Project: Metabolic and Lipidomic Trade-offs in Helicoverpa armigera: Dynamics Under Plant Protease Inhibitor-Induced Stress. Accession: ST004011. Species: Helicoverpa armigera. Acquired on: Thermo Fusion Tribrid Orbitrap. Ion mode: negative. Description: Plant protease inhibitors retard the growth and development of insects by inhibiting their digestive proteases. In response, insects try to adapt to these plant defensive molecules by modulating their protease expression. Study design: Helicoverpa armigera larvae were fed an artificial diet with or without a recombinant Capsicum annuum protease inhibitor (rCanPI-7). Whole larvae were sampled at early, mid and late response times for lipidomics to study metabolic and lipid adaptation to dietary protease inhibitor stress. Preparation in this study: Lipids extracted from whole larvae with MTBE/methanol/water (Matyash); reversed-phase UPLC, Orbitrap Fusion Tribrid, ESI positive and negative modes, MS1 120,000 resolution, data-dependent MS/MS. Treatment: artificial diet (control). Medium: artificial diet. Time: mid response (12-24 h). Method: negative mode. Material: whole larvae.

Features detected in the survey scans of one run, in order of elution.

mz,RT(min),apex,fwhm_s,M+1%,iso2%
714.5597,10.97,5.5e4,7,42,-
691.5649,10.97,4.9e4,16,51,-
784.5529,10.97,4.3e4,16,47,-
875.5688,10.97,4.2e4,12,38,-
812.5467,10.97,3.9e4,23,46,-
750.5285,10.97,3.6e4,12,41,-
621.3068,10.97,3.1e4,12,41,50
798.4697,10.97,2.7e4,11,-,-
714.5712,10.97,2.4e4,12,-,-
870.4858,10.97,2.4e4,12,-,-
688.5465,10.97,2.3e4,9,-,-
473.2838,10.97,1.7e4,23,-,-
527.3392,10.97,1.4e4,18,-,-
775.5798,10.97,1.4e4,7,-,-
684.4996,10.97,1.2e4,12,-,-
883.5409,11.00,3.9e4,11,44,-
798.4854,11.00,2.6e4,7,60,-
944.4887,11.00,2.5e4,11,-,-
567.5016,11.00,1.6e4,18,-,-
854.5643,11.00,1.5e4,16,76,-
585.3040,11.00,1.2e4,12,-,-
810.5683,11.00,1.2e4,12,-,-
605.5169,11.03,7.2e4,21,-,-
857.5652,11.03,5.8e4,12,32,-
737.5420,11.03,5.7e4,14,-,-
824.4872,11.03,4.2e4,11,43,-
740.4686,11.03,4.1e4,12,44,-
844.5331,11.03,3.9e4,9,41,-
840.5785,11.03,2.6e4,16,48,-
399.2765,11.03,9.2e3,12,-,-
847.5711,11.06,1.9e4,9,-,-
603.4658,11.06,1.3e4,18,-,-
731.5261,11.06,9.5e3,14,-,-
802.5109,11.09,8.1e4,16,45,29
837.5515,11.09,5.2e4,9,49,-
397.3700,11.09,4.4e4,25,25,-
200.7669,11.09,2.0e4,12,-,-
702.5110,11.12,8.1e4,16,38,11
200.6413,11.12,4.6e4,18,-,-
200.8902,11.12,2.0e4,18,-,-
200.8931,11.12,1.2e4,16,-,-
932.5217,11.12,9.3e3,23,-,-
639.4329,11.15,7.1e4,14,32,-
828.6804,11.15,1.7e4,21,-,-
828.4703,11.15,1.3e4,20,-,-
802.4612,11.15,1.3e4,16,-,-
963.6302,11.15,1.1e4,14,64,-
200.6442,11.18,2.1e4,18,-,-
207.1481,11.18,1.8e4,29,-,-
799.5677,11.18,1.6e4,12,-,-
610.5077,11.21,9.0e4,18,41,9
203.8554,11.21,3.8e4,18,-,-
552.5022,11.21,2.2e4,14,-,-
203.9770,11.21,1.9e4,18,-,-
203.9829,11.21,1.8e4,18,-,-
710.5146,11.21,1.8e4,18,45,-
858.5888,11.21,1.3e4,16,-,-
207.3972,11.21,1.2e4,30,-,-
803.4943,11.21,1.0e4,20,-,-
758.5822,11.21,9.6e3,20,-,-
770.5814,11.24,6.4e4,16,43,-
845.5690,11.24,3.2e4,27,59,-
207.2708,11.24,2.8e4,18,-,-
717.5800,11.24,2.5e4,16,53,-
674.4886,11.24,1.1e4,28,-,-
899.5749,11.27,6.7e4,23,18,-
207.1451,11.27,6.4e4,23,-,-
713.5166,11.27,4.4e4,16,-,-
802.6229,11.27,3.8e4,11,-,-
821.5539,11.27,3.0e4,23,46,-
207.3940,11.27,2.8e4,23,-,-
828.6679,11.27,2.4e4,20,-,-
1181.7068,11.27,2.3e4,45,-,-
716.5455,11.27,2.2e4,9,-,-
835.7121,11.27,2.2e4,5,-,-
600.5125,11.27,2.0e4,16,-,-
736.5311,11.27,1.3e4,16,-,-
583.5058,11.27,1.2e4,11,-,-
872.6041,11.27,1.1e4,14,-,-
934.6532,11.27,9.7e3,12,79,-
852.5788,11.30,8.0e4,20,45,-
570.4682,11.30,9.7e3,39,-,-
912.5399,11.33,2.1e4,25,59,-
896.5147,11.33,1.4e4,14,-,-
931.5538,11.33,1.4e4,21,-,-
958.5391,11.33,1.3e4,21,-,-
856.5780,11.33,1.0e4,16,-,-
796.5170,11.36,5.1e4,14,60,-
755.5449,11.36,4.9e4,13,24,-
673.4845,11.36,2.5e4,25,-,-
764.5477,11.36,1.8e4,14,-,-
606.5112,11.36,1.7e4,36,-,-
753.5167,11.36,1.4e4,20,-,-
779.5974,11.36,1.3e4,16,-,-
581.5172,11.38,9.2e4,18,-,-
800.5943,11.38,7.1e4,13,46,-
886.5382,11.38,4.7e4,20,58,40
1032.5411,11.38,4.0e4,13,49,-
889.5852,11.38,3.4e4,20,55,-
775.5503,11.38,3.3e4,14,-,-
